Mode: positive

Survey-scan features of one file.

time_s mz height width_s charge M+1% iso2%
246 530.079 1.5e5 19 - - -
246 441.140 1.4e5 46 - - -
246 675.188 9.8e4 45 - - -
246 200.103 9.7e4 21 - - -
246 160.097 8.0e4 16 - - -
246 514.083 7.4e4 51 - - -
247 203.055 2.9e5 49 - - -
247 403.065 1.7e5 57 - - -
247 453.103 1.1e5 36 - - -
247 187.041 8.4e4 52 - - -
247 491.150 8.2e4 19 - - -
247 542.153 5.5e4 31 - - -
249 718.164 9.8e4 15 - - -
249 586.225 9.0e4 27 - - -
249 222.061 7.6e4 33 - - -
249 90.091 7.0e4 12 - - -
249 496.340 6.9e4 10 - - -
249 794.567 5.6e4 27 - - -
250 184.108 2.9e5 39 - - -
250 137.035 2.0e5 33 - - -
250 384.772 8.7e4 31 - - -
250 327.128 7.6e4 15 - - -
250 608.057 7.0e4 15 - - -
250 767.539 6.7e4 9 - - -
250 529.082 6.0e4 13 - - -
252 160.043 4.6e5 52 - - -
252 344.045 3.2e5 46 - - -
252 176.071 1.8e5 51 - - -
252 574.069 1.7e5 27 - - -
252 189.039 1.3e5 82 - - -
252 233.046 1.2e5 43 - - -
252 586.141 1.1e5 31 - - -
252 502.084 1.1e5 24 - - -
252 700.154 1.1e5 15 - - -
252 422.022 9.6e4 43 - - -
252 632.147 8.8e4 13 - - -
252 137.046 8.4e4 18 - - -
252 466.135 6.7e4 19 - - -
252 415.115 6.5e4 16 - - -
252 612.138 6.3e4 12 - - -
252 156.066 6.2e4 16 - - -
253 431.060 3.5e5 27 - - -
253 491.024 3.0e5 31 - - -
253 795.608 1.4e5 63 - - -
253 723.120 1.3e5 13 - - -
253 447.034 1.2e5 21 - - -
253 143.034 1.1e5 75 - - -
253 306.129 9.2e4 33 - - -
253 447.105 8.8e4 10 - - -
253 616.152 7.0e4 22 - - -
253 485.129 6.9e4 16 - - -
255 412.089 2.0e5 27 - - -
255 556.131 1.8e5 28 - - -
255 747.608 1.5e5 55 - - -
255 430.064 1.1e5 16 - - -
255 568.131 9.9e4 9 - - -
255 128.034 9.6e4 21 - - -
255 251.175 9.0e4 13 - - -
255 310.094 8.9e4 15 - - -
255 352.064 8.7e4 18 - - -
255 280.102 8.6e4 73 - - -
256 486.126 3.4e5 27 - - -
256 347.078 2.4e5 67 - - -
256 423.092 1.3e5 48 - - -
256 193.083 1.1e5 19 - - -
256 491.081 1.1e5 12 - - -
256 796.582 9.8e4 51 - - -
256 487.100 9.2e4 12 - - -
256 421.078 8.3e4 39 - - -
256 425.093 8.0e4 25 - - -
256 720.587 7.7e4 45 - - -
256 382.079 6.8e4 15 - - -
258 311.037 2.9e5 40 - - -
258 180.100 8.8e4 31 - - -
258 158.190 8.0e4 54 - - -
258 218.102 6.4e4 9 - - -
259 241.075 1.2e5 34 - - -
259 202.107 8.9e4 22 - - -
261 399.113 3.7e5 40 1 31 -
261 780.552 2.0e5 54 - - -
261 724.527 1.7e5 55 - - -
261 278.087 1.2e5 55 - - -
261 198.076 8.3e4 34 - - -
261 497.142 7.2e4 24 - - -
261 202.035 7.0e4 15 - - -
262 759.571 4.9e5 58 - - -
262 521.084 2.9e5 58 1 34 -
262 454.100 2.8e5 33 - - -
262 467.132 2.0e5 21 - - -
262 772.583 1.8e5 58 - - -
262 836.614 1.8e5 61 - - -
262 510.125 1.7e5 30 - - -
262 790.621 1.6e5 60 - - -
262 529.170 1.5e5 34 - - -
262 266.067 1.4e5 40 - - -
262 763.597 1.3e5 66 - - -
262 569.174 1.3e5 16 - - -
262 330.118 1.2e5 37 - - -
262 343.048 1.2e5 49 - - -
262 704.523 1.2e5 46 - - -
262 450.141 1.0e5 33 - - -
262 484.110 9.1e4 18 - - -
262 718.537 9.0e4 57 - - -
262 313.175 8.7e4 30 - - -
262 830.568 8.7e4 54 - - -
262 375.072 8.3e4 25 - - -
262 244.081 8.1e4 10 - - -
262 84.620 6.5e4 21 - - -
263 424.089 4.2e5 51 - - -
263 347.108 3.4e5 28 - - -
263 796.619 2.4e5 60 1 53 -
263 832.584 1.7e5 52 - - -
263 645.223 1.0e5 16 - - -
263 412.112 7.7e4 25 - - -
265 205.034 3.9e5 33 - - -
265 241.154 3.8e5 43 - - -
265 730.538 1.9e5 52 1 47 -
265 149.060 1.4e5 24 - - -
265 627.212 1.3e5 36 - - -
265 705.581 1.3e5 63 - - -
265 775.602 1.1e5 42 - - -
265 246.061 8.4e4 37 - - -
265 904.590 8.1e4 15 - - -
265 600.241 7.9e4 16 - - -
266 584.184 5.0e5 19 - - -
266 784.582 4.7e5 60 1 46 -
266 540.195 4.3e5 19 - - -
266 245.095 3.7e5 42 - - -
266 601.237 3.4e5 58 1 28 -
266 646.221 3.4e5 21 1 23 -
266 574.157 3.2e5 18 - - -
266 176.105 3.1e5 16 - - -
266 614.194 3.1e5 18 - - -
266 468.115 2.9e5 60 - - -
266 618.185 2.5e5 21 - - -
266 474.054 2.4e5 37 - - -
266 439.124 2.3e5 43 - - -
266 806.568 2.2e5 55 1 40 -
266 216.087 2.0e5 48 - - -
266 600.121 1.9e5 34 - - -
266 166.079 1.9e5 24 - - -
266 744.553 1.9e5 52 1 57 -
266 512.125 1.7e5 25 - - -
266 604.168 1.7e5 19 - - -
266 539.199 1.7e5 24 - - -
266 215.139 1.6e5 39 - - -
266 261.000 1.6e5 39 - - -
266 524.371 1.4e5 52 - - -
266 176.124 1.4e5 21 - - -
266 229.155 1.4e5 19 - - -
266 171.103 1.4e5 22 - - -
266 596.184 1.4e5 25 - - -
266 465.151 1.3e5 21 - - -
266 792.589 1.2e5 46 - - -
266 750.541 1.0e5 7 - - -
266 270.148 9.9e4 25 - - -
266 460.154 9.3e4 13 - - -
266 781.555 9.1e4 40 - - -
266 461.358 8.9e4 19 - - -
266 509.142 8.3e4 12 - - -
266 87.399 8.3e4 58 - - -
266 228.123 8.2e4 170 - - -
266 166.030 7.3e4 19 - - -
266 634.178 7.2e4 10 - - -
268 627.176 3.8e5 19 - - -
268 217.140 3.2e5 24 - - -
268 423.129 3.0e5 25 - - -
268 706.537 2.9e5 60 - - -
268 530.168 2.6e5 18 - - -
268 636.193 2.4e5 21 - - -
268 747.572 2.0e5 52 - - -
268 512.142 1.5e5 51 - - -
268 176.051 1.5e5 22 - - -
268 84.508 1.4e5 60 - - -
268 766.536 1.4e5 57 - - -
268 368.099 1.3e5 36 - - -
268 261.108 1.2e5 33 - - -
268 701.558 1.2e5 52 - - -
268 598.200 1.1e5 18 - - -
268 306.081 9.9e4 72 - - -
268 187.181 9.8e4 21 - - -
269 411.113 3.9e5 58 - - -
269 617.150 2.5e5 19 - - -
269 766.573 2.3e5 54 1 47 -
269 199.116 2.3e5 25 - - -
269 774.598 2.0e5 55 - - -
269 103.054 1.7e5 22 - - -
269 145.030 1.7e5 55 - - -
269 582.206 1.4e5 18 - - -
269 569.211 1.4e5 48 - - -
269 500.142 1.3e5 51 - - -
269 756.552 1.3e5 58 - - -
269 207.113 1.2e5 24 - - -
269 644.205 1.1e5 19 - - -
269 837.617 1.1e5 45 - - -
269 838.628 1.0e5 52 - - -
269 835.603 1.0e5 51 - - -
269 457.147 1.0e5 43 - - -
269 814.687 9.7e4 10 - - -
269 773.587 9.6e4 37 - - -
269 256.263 9.2e4 19 - - -
269 317.098 8.2e4 34 - - -
269 154.098 8.0e4 27 - - -
269 794.567 7.8e4 13 - - -
269 202.107 7.8e4 28 - - -
269 833.587 7.3e4 48 - - -
271 628.210 4.9e5 27 - - -
271 261.072 4.2e5 37 - - -
271 111.081 4.2e5 22 - - -
271 206.048 3.0e5 54 - - -
271 158.090 2.8e5 21 - - -
271 769.592 2.1e5 57 - - -
271 660.237 2.0e5 25 - - -
271 118.065 1.8e5 21 - - -
271 463.158 1.7e5 22 - - -
271 398.151 1.6e5 18 - - -
271 176.175 1.5e5 21 - - -
271 497.032 1.4e5 33 - - -
271 583.187 1.3e5 19 - - -
271 301.103 1.2e5 48 - - -
271 682.218 1.1e5 21 - - -
271 858.598 8.2e4 13 - - -
271 147.055 7.3e4 7 - - -
271 230.113 6.7e4 15 - - -
272 140.080 3.3e5 21 - - -
272 511.158 2.1e5 34 - - -
272 558.164 2.0e5 22 - - -
272 166.081 1.9e5 10 - - -
272 131.049 1.9e5 25 - - -
272 707.541 1.3e5 36 - - -
272 184.073 1.3e5 49 - - -
272 98.077 1.2e5 16 - - -
272 91.054 7.5e4 10 - - -
274 568.190 4.0e5 25 - - -
274 585.203 3.2e5 55 - - -
274 465.166 2.1e5 24 - - -
274 270.108 2.0e5 58 - - -
274 834.600 1.7e5 57 - - -
274 567.192 1.7e5 25 - - -
274 510.212 1.6e5 31 - - -
274 575.177 1.5e5 24 - - -
274 129.100 1.3e5 24 - - -
274 129.109 1.2e5 15 - - -
274 600.216 1.2e5 22 - - -
274 166.092 1.1e5 28 - - -
274 546.163 1.0e5 15 - - -
274 770.563 1.0e5 52 - - -
274 339.151 1.0e5 22 - - -
274 170.118 9.7e4 64 - - -
274 310.248 9.0e4 67 - - -
274 440.084 8.1e4 28 - - -
274 251.175 7.7e4 33 - - -
274 138.092 7.2e4 76 - - -
274 139.087 7.2e4 106 - - -
274 158.045 6.8e4 22 - - -
274 856.583 6.7e4 9 - - -
275 378.083 4.5e5 36 - - -
275 353.116 3.3e5 55 - - -
275 302.098 2.6e5 51 - - -
275 166.094 1.9e5 19 - - -
275 152.108 1.8e5 16 - - -
275 129.110 1.7e5 16 - - -
275 174.107 1.7e5 19 - - -
275 425.129 1.6e5 39 - - -
275 556.189 1.4e5 28 - - -
275 296.114 1.4e5 28 - - -
275 241.082 1.2e5 27 - - -
275 190.086 1.2e5 27 - - -
275 527.201 1.1e5 49 - - -
275 248.076 1.1e5 69 - - -
275 500.185 1.0e5 25 - - -
275 114.073 9.5e4 30 - - -
275 375.072 9.4e4 28 - - -
275 616.152 9.3e4 52 - - -
275 128.108 9.1e4 16 - - -
275 202.180 9.0e4 100 - - -
275 396.113 7.9e4 81 - - -
277 290.087 1.8e5 118 - - -
277 393.159 1.6e5 42 - - -
277 348.092 1.5e5 43 - - -
277 205.051 1.4e5 55 - - -
277 377.087 1.1e5 34 - - -
277 523.206 1.0e5 54 - - -
278 289.122 9.8e4 28 - - -
278 393.083 9.3e4 31 - - -
278 189.059 9.2e4 64 - - -
278 354.103 9.0e4 22 - - -
278 245.113 9.0e4 25 - - -
278 213.087 7.3e4 37 - - -
278 425.155 6.8e4 7 - - -
280 193.144 5.8e4 123 - - -
281 149.064 1.6e5 66 - - -
281 187.108 1.5e5 45 - - -
281 663.099 1.0e5 37 - - -
281 477.066 7.5e4 18 - - -
281 130.086 6.4e4 72 - - -
281 192.050 6.1e4 19 - - -
283 436.108 2.0e5 40 - - -
283 242.066 1.4e5 34 - - -
283 376.087 1.3e5 30 - - -
283 110.024 1.1e5 27 - - -
283 460.087 1.1e5 40 - - -
283 380.099 9.3e4 30 - - -
283 753.560 6.4e4 7 - - -
284 282.118 2.5e5 96 - - -
284 435.182 1.4e5 21 - - -
284 228.048 1.0e5 48 - - -
284 332.134 9.7e4 27 - - -
284 282.058 6.5e4 22 - - -
284 453.119 5.9e4 15 - - -
286 183.076 2.2e5 54 - - -
286 559.149 8.4e4 22 - - -
286 172.080 7.8e4 22 - - -
286 237.170 7.1e4 136 - - -
286 200.055 5.1e4 13 - - -
287 289.103 2.6e5 57 - - -
287 581.200 7.1e4 19 - - -
287 296.131 5.6e4 13 - - -
289 260.076 2.3e5 43 - - -
289 540.137 2.0e5 27 - - -
289 218.102 1.1e5 34 - - -
289 400.243 1.0e5 67 - - -
289 400.065 1.0e5 30 - - -
289 246.061 7.5e4 48 - - -
289 491.081 5.7e4 10 - - -
289 188.038 5.7e4 12 - - -
289 163.133 5.1e4 22 - - -
290 558.145 3.5e5 28 - - -
290 415.065 1.9e5 67 - - -
290 118.050 7.7e4 87 - - -
290 415.098 7.5e4 57 - - -
290 227.183 6.7e4 19 - - -
290 233.113 6.7e4 114 - - -
290 582.205 6.3e4 7 - - -
290 428.089 5.6e4 12 - - -
290 112.051 5.2e4 10 - - -
290 166.071 5.2e4 16 - - -
292 449.050 2.2e5 51 - - -
292 524.140 1.1e5 28 - - -
292 252.034 1.0e5 40 - - -
292 632.183 9.6e4 18 - - -
292 557.150 9.3e4 24 - - -
292 520.188 8.0e4 12 - - -
292 217.107 6.4e4 15 - - -
292 506.117 6.3e4 30 - - -
292 202.035 5.0e4 9 - - -
293 432.079 4.6e5 57 - - -
293 142.050 1.1e5 55 - - -
293 173.083 1.0e5 19 - - -
293 518.188 8.9e4 18 - - -
293 602.241 7.3e4 10 - - -
293 247.042 6.2e4 13 - - -
293 204.050 6.1e4 22 - - -
293 454.061 5.8e4 21 - - -
295 600.157 1.4e5 67 - - -
295 343.063 1.4e5 37 - - -
295 529.096 1.1e5 57 - - -
295 244.081 8.6e4 64 - - -
295 509.071 4.4e4 10 - - -
296 202.071 4.0e5 27 - - -
296 455.058 2.5e5 52 - - -
296 274.122 9.6e4 21 - - -
296 445.076 9.1e4 33 - - -
296 272.075 7.5e4 20 - - -
296 197.056 5.9e4 18 - - -
296 279.058 5.6e4 13 - - -
296 126.074 4.5e4 9 - - -
298 229.082 1.7e5 37 - - -
298 217.071 7.3e4 51 - - -
298 181.084 6.4e4 27 - - -
298 415.211 6.4e4 15 - - -
298 305.117 6.2e4 19 - - -
298 310.113 5.6e4 24 - - -
298 222.061 5.1e4 16 - - -
298 586.142 4.5e4 7 - - -
299 103.039 1.1e5 39 - - -
299 391.171 9.8e4 23 - - -
299 173.153 8.0e4 21 - - -
299 198.088 6.3e4 18 - - -
299 237.196 5.8e4 18 - - -
301 232.081 2.8e5 36 - - -
301 173.100 2.0e5 24 - - -
301 554.188 1.8e5 21 - - -
301 512.178 1.1e5 47 - - -
301 213.160 1.0e5 81 - - -
301 212.165 7.0e4 16 - - -
301 199.089 5.9e4 11 - - -
301 227.139 5.3e4 13 - - -
301 243.097 4.9e4 26 - - -
302 321.081 1.0e5 51 - - -
302 466.201 8.4e4 20 - - -
302 471.032 7.9e4 42 - - -
304 174.089 1.8e5 23 - - -
304 561.206 1.0e5 23 - - -
304 537.198 8.2e4 21 - - -
304 274.103 8.1e4 29 - - -
304 381.186 7.3e4 14 - - -
305 616.225 3.4e5 32 1 26 -
305 250.092 3.3e5 33 - - -
305 538.194 3.1e5 20 1 36 -
